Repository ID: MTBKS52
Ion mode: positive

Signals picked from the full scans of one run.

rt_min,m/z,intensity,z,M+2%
2.00,143.963,8.7e0,-,-
2.00,219.143,2.7e1,-,-
2.00,139.027,1.1e1,-,-
2.02,130.972,2.4e1,-,-
2.02,140.953,9.1e0,-,-
2.02,330.175,8.1e0,-,-
2.02,111.988,5.1e0,-,-
2.03,158.967,3.6e1,-,-
2.03,116.078,1.8e1,-,-
2.03,100.519,4.1e0,-,-
2.05,120.084,4.1e0,-,-
2.05,288.212,1.6e1,-,-
2.05,116.073,1.3e1,-,-
2.09,128.957,2.1e1,-,-
2.09,241.158,2.0e1,-,-
2.09,114.975,1.1e1,-,-
2.09,100.514,6.2e0,-,-
2.11,102.097,1.7e1,-,-
2.11,139.963,9.1e0,-,-
2.11,193.939,5.1e0,-,-
2.11,307.082,1.1e1,-,-
2.13,316.158,9.1e0,-,-
2.17,241.162,1.3e1,-,-
2.17,151.043,5.1e0,-,-
2.18,128.955,2.8e1,-,-
2.19,102.093,1.8e1,-,-
2.19,145.962,9.3e0,-,-
2.19,107.075,8.1e0,-,-
2.19,241.883,5.1e0,-,-
2.21,568.150,3.0e1,-,-
2.21,130.970,2.7e1,-,-
2.21,322.100,7.7e0,-,-
2.21,259.091,7.4e0,-,-
2.21,142.964,7.1e0,-,-
2.22,481.123,1.3e1,-,-
2.22,115.967,9.1e0,-,-
2.23,130.976,2.6e1,-,-
2.23,150.064,1.6e1,-,-
2.23,158.008,7.5e0,-,-
2.24,185.990,1.5e1,-,-
